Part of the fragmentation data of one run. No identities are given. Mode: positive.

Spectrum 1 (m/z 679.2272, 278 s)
 ProductMz     Height
---------------------
  334.1075          6
  348.0838          5
  350.1013         11
  351.1042          4
  352.1150        100
  353.1194         15

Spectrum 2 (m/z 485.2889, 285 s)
 ProductMz     Height
---------------------
   81.0688          4
  135.1178          4
  157.1002          4
  158.0813         13
  159.1161         13
  169.1001          4
  183.1159          5
  185.1336          5
  199.1477         13
  209.1322          9
  211.1473          5
  213.1644         13
  214.1692          5
  215.1756          7
  225.1658          4
  227.1415         28
  227.1810          6
  230.1595          3
  239.1805          6
  241.1611          4
  295.2383          4
  319.2422         27
  320.2463          8
  337.2525         41
  338.2581         18
  339.2567          4
  394.2770          4
  412.2834        100
  413.2846         33
  414.2921          8
  425.2527          3
  430.2943         15
  431.2939          7
  456.2505          4
  468.2401          5
  470.2855         12

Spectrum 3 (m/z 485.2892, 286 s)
 ProductMz     Height
---------------------
  121.1011          3
  135.1157          5
  145.1100          3
  158.0811         12
  169.0997          3
  185.1334          4
  189.1265          4
  198.1134          6
  199.1478          8
  201.1599          3
  203.1464          3
  209.1319         17
  210.1375          6
  212.1540          3
  213.1614         14
  225.1662          4
  227.1424         13
  227.1795          8
  229.1569          5
  243.1713          3
  252.1584          4
  281.1924          3
  293.2242          3
  304.1866          3
  319.2411         21
  320.2423          9
  337.2522         50
  338.2546         16
  355.2653          4
  412.2846        100
  413.2863         38
  414.2928          9
  430.2959         15
  431.2958          6
  468.2429          5
  470.2870         14

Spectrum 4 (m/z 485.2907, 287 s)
 ProductMz     Height
---------------------
   85.0642          6
  123.1164          4
  133.1059          8
  137.0573          4
  145.1066          5
  147.1173          6
  158.0809          8
  159.1205          8
  169.1000          6
  183.1168          4
  187.1440          5
  197.1301          5
  199.1507         10
  201.1655         10
  202.1647          5
  209.1334         16
  211.1489          6
  213.1651          4
  223.1504          6
  225.1645          6
  227.1435         19
  227.1803          5
  229.1618          7
  237.1616          5
  241.1589          5
  319.2430         18
  320.2458         10
  337.2546         33
  338.2583          4
  412.2847        100
  413.2870         29
  414.2949          5
  425.2530          4
  430.2918         17
  456.2497          8
  470.2891         15

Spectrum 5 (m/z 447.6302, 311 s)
 ProductMz     Height
---------------------
  184.1109          4
  268.0970         79
  269.1008         10
  270.1086          3
  280.0659         21
  298.0744         20
  305.0802        100
  306.0853         10
  307.0803          4
  314.0869         69
  315.0894          8
  316.0874         11
  324.0533          6
  342.0678          4

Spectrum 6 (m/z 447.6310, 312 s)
 ProductMz     Height
---------------------
  268.0965         91
  269.1008         11
  270.1074          3
  280.0651         17
  281.0709          4
  298.0754         19
  299.0796          5
  305.0815         79
  306.0825          9
  314.0864        100
  315.0882          6
  316.0829          5
  317.0944          3
  324.0557          7
  325.0634          3
  342.0656          4

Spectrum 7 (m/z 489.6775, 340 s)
 ProductMz     Height
---------------------
  268.0962         29
  269.1010          4
  280.0622          9
  298.0743          6
  305.0817         11
  314.0868         18
  319.0962         33
  320.0976          5
  328.1008         24
  333.1122        100
  334.1153         14
  342.0656          4
  342.1183         68
  343.1227          8
  344.1150          3
  370.0956          7
  412.1061          6
  489.6791         16

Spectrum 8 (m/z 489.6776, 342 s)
 ProductMz     Height
---------------------
  268.0968         28
  269.1007          5
  280.0639          9
  298.0770          5
  305.0815         12
  314.0844         11
  319.0961         43
  320.1000          4
  328.1024         29
  329.1060          3
  333.1119        100
  334.1139         11
  342.1169         63
  343.1212          7
  370.0945          8
  489.6777         19

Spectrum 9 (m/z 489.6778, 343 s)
 ProductMz     Height
---------------------
  268.0959         20
  269.1010          3
  280.0634          5
  298.0756          5
  305.0808         22
  314.0878         12
  319.0948         29
  320.0981          6
  328.1027         25
  329.1059          5
  333.1120        100
  334.1136         10
  342.1173         63
  343.1198          9
  370.1012          6
  412.1116          4
  489.6772          9

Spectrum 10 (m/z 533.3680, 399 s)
 ProductMz     Height
---------------------
  130.0487          2
  133.0661          2
  135.0785          2
  199.0744          2
  211.0580          2
  244.9651          2
  265.1407          2
  266.0384          2
  348.0446          3
  364.1815          2
  404.1616          2
  448.0149          2
  453.1987          2
  482.7321          2
  506.3445          2
  533.3668        100

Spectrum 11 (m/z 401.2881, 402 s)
 ProductMz     Height
---------------------
   86.0066          2
   99.0444          3
  109.0250          2
  111.0428          2
  123.0449          2
  136.0591          3
  142.9555          2
  157.0820          2
  203.0389          2
  203.1778          3
  204.0675          2
  242.9559          2
  269.1389          2
  269.2060          2
  283.2622         11
  284.2715          2
  296.1709          3
  296.2943          4
  333.6863          3
  401.2882        100

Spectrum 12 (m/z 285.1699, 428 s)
 ProductMz     Height
---------------------
   95.0944          8
  104.9818         17
  105.9792          5
  118.9988         10
  120.9931          7
  121.0134        100
  122.0125         18
  122.0307          6
  123.0083          7
  129.0916          7
  131.9480          6
  135.0274          5
  135.0784          5
  137.0105         33
  138.0114          8
  153.0418          6
  154.0051          6
  156.0793          5
  175.0629          7
  203.0659          7
  203.0924         23
  203.9351          7
  221.1034          7
  239.2427          8
  244.1696          6
  253.8981          5
  258.1143          7
  259.1197          5

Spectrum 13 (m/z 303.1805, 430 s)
 ProductMz     Height
---------------------
   98.9756          7
  104.9910          4
  118.9974          4
  121.0128        100
  122.0189         10
  137.0093         17
  138.0099          4
  138.9853          4
  139.0152          4
  153.0049         13
  155.0720          5
  159.1187          4
  179.1092          6
  203.0917         16
  204.0975          6
  205.0935          6
  217.1044          4
  219.0871          9
  220.1515          5
  221.1046          7
  229.1221          4
  247.9875          5
  275.0910          4
  285.1696          9

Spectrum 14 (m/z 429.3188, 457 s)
 ProductMz     Height
---------------------
  109.0988          4
  136.9240          6
  136.9384          5
  138.9186          4
  176.0999          4
  178.9862          4
  199.0793          5
  216.0686          4
  219.9647          4
  243.1031          5
  287.8449          4
  311.2934         24
  312.3072          4
  320.2172          6
  324.3262          5
  408.7200          4
  429.3176        100

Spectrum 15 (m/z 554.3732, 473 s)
 ProductMz     Height
---------------------
   73.0462          5
  150.1015          8
  173.1147          5
  184.0751          9
  210.0803          5
  232.0550          7
  239.1261          5
  255.1667          5
  267.1282          7
  284.1523          6
  312.2581          6
  314.0384          7
  391.2031          5
  407.2411          7
  423.1422          5
  491.1535          5
  512.1357          7
  513.3342          5
  521.3187          6
  554.3723        100

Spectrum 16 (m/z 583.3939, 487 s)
 ProductMz     Height
---------------------
  101.0952          3
  123.0398          3
  124.9964          3
  136.0593          3
  155.0839          3
  165.0535          3
  165.1284          3
  167.1068          3
  175.1307          5
  176.0603          3
  184.0739          4
  211.0834          3
  232.0630          3
  237.1184          3
  283.0838          3
  303.1122          3
  308.9919          3
  324.0116          3
  336.8723          3
  342.1866          4
  371.2457          3
  382.2368          3
  411.1519          3
  430.2374          3
  503.3331          4
  504.3271          3
  505.3314          4
  509.2857          3
  525.8993         11
  526.9021          3
  544.9062          3
  583.3922        100

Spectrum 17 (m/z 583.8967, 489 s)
 ProductMz     Height
---------------------
   98.9837          4
  123.1151          4
  132.9881          4
  151.0770          7
  156.0757          4
  167.0704          4
  184.0690          6
  198.1232          4
  200.1322          7
  283.2614          4
  293.1738          9
  315.1971          4
  323.1649          4
  324.8084          4
  374.3037          4
  419.2227          4
  525.8993         11
  527.8967          6
  531.4251          4
  543.9092          4
  562.9131          6
  583.8940        100

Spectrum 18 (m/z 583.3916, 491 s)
 ProductMz     Height
---------------------
   84.0467          7
  130.0883          5
  143.0215          7
  155.1035          6
  163.0193          7
  186.0109          4
  210.0760          6
  252.1179          7
  255.0509          5
  278.1811          5
  284.9170          5
  293.1764          8
  306.0492          5
  370.0971          5
  383.6790          5
  447.2980          8
  513.8255          5
  525.8890         10
  526.8935         11
  544.9105          7
  583.3915        100

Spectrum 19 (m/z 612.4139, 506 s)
 ProductMz     Height
---------------------
   81.0289          4
   85.0294          6
   95.0880          5
  135.0783          4
  142.9425          4
  157.1055          5
  169.9659          3
  176.1457          5
  181.0835          4
  228.1077          5
  235.0555          4
  239.2328          4
  255.1587          4
  258.8993          4
  260.0912          4
  273.2218          4
  283.2713          4
  321.1640          4
  329.3380          4
  334.0601          4
  334.2133          4
  389.2494          4
  425.2194          4
  429.2776          4
  448.2844          4
  556.3262          4
  565.3894          5
  612.4152        100

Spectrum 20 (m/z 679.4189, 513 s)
 ProductMz     Height
---------------------
  116.0774          1
  152.0615          1
  154.0270          1
  184.0720          4
  197.0829          1
  210.0756          1
  231.1455          1
  234.1205          1
  235.9958          1
  252.2726          1
  268.1276          1
  292.2959          1
  297.2804          1
  301.1916          1
  325.1974          1
  357.2535          1
  359.2113          1
  376.9551          1
  378.2395          1
  401.7160          1
  413.2713          1
  425.3109          1
  517.2355          1
  531.4828          1
  578.3906          1
  623.3638          1
  641.4367          1
  647.3599          1
  676.9550          1
  677.2939          1
  677.3990          1
  679.4173        100

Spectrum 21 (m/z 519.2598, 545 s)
 ProductMz     Height
---------------------
   95.0450          2
   97.1130          2
  110.0727          3
  123.0432          3
  124.0443          2
  129.0559          2
  135.0015          2
  142.9368          3
  160.0340          3
  184.8903          4
  241.0845          3
  260.1574          2
  264.2690          3
  269.0792          3
  279.1293          3
  287.0815          3
  300.8056          3
  307.1096          5
  325.1428          4
  329.2126          3
  357.1727          2
  363.1834          4
  393.2628          3
  401.9113          3
  420.2316          3
  480.2718          3
  504.2599          3
  504.3973          3
  517.2406          3
  517.3567          4
  519.2621        100

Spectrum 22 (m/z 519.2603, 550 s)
 ProductMz     Height
---------------------
  145.0091          2
  146.0612          2
  198.0939          2
  225.9943          2
  237.1508          3
  253.0288          2
  256.0198          3
  266.1075          2
  277.0999          3
  308.1126          2
  324.8083          2
  343.7812          2
  363.1710          5
  381.2957          2
  439.3567          3
  489.3714          2
  517.2468          3
  517.3101          4
  517.3546          2
  519.2604        100

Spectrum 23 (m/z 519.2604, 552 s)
 ProductMz     Height
---------------------
  109.0641          2
  152.0827          3
  153.0533          2
  159.0668          2
  165.1623          2
  184.8898          3
  211.0940          2
  237.1092          2
  257.1313          2
  259.1725          2
  268.2660          2
  279.1263          2
  308.1159          4
  331.0813          6
  334.1609          2
  349.2724          2
  357.8596          2
  363.1825          2
  364.1818          4
  381.2929          3
  389.3044          2
  439.3295          2
  463.2225          2
  481.2537          3
  517.3669          3
  519.2615        100

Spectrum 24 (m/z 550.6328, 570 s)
 ProductMz     Height
---------------------
  121.0647          3
  133.1006          2
  135.0915          2
  137.0933          2
  139.0730          3
  162.0656          2
  167.0697         12
  184.0703          1
  185.0807         15
  226.0776          2
  232.0687          2
  233.0647          2
  251.0439          2
  265.0735          2
  297.3345          2
  307.1106          2
  308.1156          2
  323.1165          2
  335.0309          2
  363.1682          3
  364.1667          2
  377.1924          2
  379.2110          4
  380.2141          3
  391.2680          2
  394.3006          2
  411.3046          2
  437.2151          3
  438.2148          2
  439.2247          2
  491.3302          3
  492.3417          3
  511.3015          3
  548.3761          2
  548.8318          3
  550.6290        100

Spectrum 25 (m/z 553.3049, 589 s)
 ProductMz     Height
---------------------
   79.0206          1
   96.0884          2
  109.1070          2
  149.1308          1
  184.1066          1
  184.8882          3
  190.1218          4
  208.1364          4
  226.2122          2
  236.1284          9
  249.9598          2
  251.0481          2
  254.0408          2
  254.1404          4
  298.3443          2
  307.1100          7
  307.2204          2
  331.7365          2
  363.1708         11
  364.1726          2
  391.2788         23
  392.2867          8
  413.2631          2
  419.2307          4
  420.2408          3
  421.2306          2
  443.2847          2
  444.2937          1
  507.3028          3
  510.2815          1
  524.6661          1
  550.6259          9
  551.3608          4
  551.3956          5
  551.6313         36
  553.3044        100

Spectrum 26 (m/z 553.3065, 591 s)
 ProductMz     Height
---------------------
   99.0793          3
  123.1150          4
  165.0134          3
  180.9551          4
  183.0576          3
  190.1218          4
  205.1558          3
  209.9985          4
  219.0973          3
  219.1530          3
  234.1154          4
  251.0469          6
  274.1501          3
  275.0157          3
  288.1498          3
  302.1400          3
  307.1102          3
  327.2552          5
  329.1590          3
  361.1923          6
  363.1740         29
  364.1791          3
  391.2818         28
  413.2690         10
  414.2726          4
  419.2365         15
  443.2982          6
  473.3253          3
  476.2973          4
  495.3040          3
  498.3918          3
  510.2820          3
  550.6285         14
  551.3950          4
  551.6334         75
  553.3035        100

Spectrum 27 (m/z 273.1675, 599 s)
 ProductMz     Height
---------------------
   99.0448          8
  175.0696          6
  214.1064          7
  232.0636         28
  273.1663        100

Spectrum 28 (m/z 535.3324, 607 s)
 ProductMz     Height
---------------------
  251.0471         19
  282.2806          6
  307.1096         46
  308.1119         10
  363.1725        100
  364.1767         20
  365.1803          3
  419.2346         26
  420.2384         14
  441.2201          9
  475.2964          7
  476.3078          3
  497.2791         78
  498.2842         11

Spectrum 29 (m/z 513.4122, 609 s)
 ProductMz     Height
---------------------
   95.0865          5
  137.1373          3
  142.9376          6
  145.1112          5
  163.1154          3
  166.0844          3
  189.1566          5
  195.0610          3
  199.1323          3
  245.1940          3
  251.0494         15
  255.1588          3
  256.2289          3
  258.1520          4
  294.2776          3
  307.1105         41
  308.1149          8
  361.1563          3
  363.1703         56
  364.1792         10
  365.1888          3
  419.2354         17
  420.2397          4
  475.2943          4
  511.3469          4
  511.4001         16
  513.4108        100

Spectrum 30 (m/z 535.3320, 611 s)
 ProductMz     Height
---------------------
  251.0458         20
  282.2789          5
  299.3061          5
  307.1091         49
  308.1133          3
  363.1710        100
  364.1740         25
  419.2343         28
  420.2367         10
  441.2167          6
  457.3461          4
  475.2967          6
  497.2794         57
  498.2801          8

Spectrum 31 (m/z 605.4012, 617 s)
 ProductMz     Height
---------------------
  132.1018          5
  153.0941          5
  161.0591         10
  179.0730          9
  189.0506          6
  207.0673         19
  225.0750         40
  226.0785          5
  227.0701          4
  227.0891          5
  263.1927          4
  309.1245          4
  321.1260          6
  356.9305          5
  363.1718          5
  378.1884          5
  380.1904          4
  419.2395          5
  433.2519          8
  434.2558          6
  491.3242          6
  492.3159          4
  493.2861         11
  523.9016          5
  524.9008          4
  525.8952         31
  526.8939         26
  527.8981          6
  543.9010         16
  544.9080          4
  545.3784         19
  546.3850          7
  547.3983          9
  562.9268          4
  603.4419         44
  605.4020        100

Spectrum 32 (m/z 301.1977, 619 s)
 ProductMz     Height
---------------------
   81.0726         12
   90.0190          5
  117.0699         10
  141.0959          5
  148.0768          5
  161.0808          8
  209.1886          6
  283.1473          5
  301.1965        100

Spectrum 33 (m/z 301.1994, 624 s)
 ProductMz     Height
---------------------
   57.0604          7
  100.1146          6
  109.0694         10
  118.0721          7
  135.1172          5
  139.1155          7
  158.1002         11
  175.0634          5
  176.1168          5
  188.0734          6
  223.9732          6
  226.0964          6
  241.9828          5
  255.1563         15
  299.1866          6
  299.2228          9
  301.1989        100

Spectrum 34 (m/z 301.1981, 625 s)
 ProductMz     Height
---------------------
  150.0766          4
  183.9726          4
  202.0916          4
  241.2272          6
  251.9880          5
  255.1592          6
  299.2166          5
  301.2003        100

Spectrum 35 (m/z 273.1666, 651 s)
 ProductMz     Height
---------------------
  159.0667          7
  160.0750          6
  172.0747         14
  186.0554          6
  231.1373          6
  232.0647          6
  271.1849          5
  273.1674        100

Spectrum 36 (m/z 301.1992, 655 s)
 ProductMz     Height
---------------------
  119.0865          6
  186.1326          5
  301.1989        100

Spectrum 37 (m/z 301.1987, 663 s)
 ProductMz     Height
---------------------
  301.1602         25
  301.1999        100

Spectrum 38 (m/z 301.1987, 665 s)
 ProductMz     Height
---------------------
  159.1124         10
  188.1042          6
  189.1248          6
  215.1220          6
  301.1988        100

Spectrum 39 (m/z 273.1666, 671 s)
 ProductMz     Height
---------------------
  105.0714          6
  125.0262          9
  144.9931          5
  232.0604         13
  241.2309          7
  273.1672        100

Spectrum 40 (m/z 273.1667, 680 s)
 ProductMz     Height
---------------------
  132.0780          6
  232.0625         19
  271.1853          5
  273.1679        100

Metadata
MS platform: impact
Run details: time: 72 h; run type: medium control; setting: static 24-well plate, 37 C; medium: SCFM1 artificial sputum medium
Project: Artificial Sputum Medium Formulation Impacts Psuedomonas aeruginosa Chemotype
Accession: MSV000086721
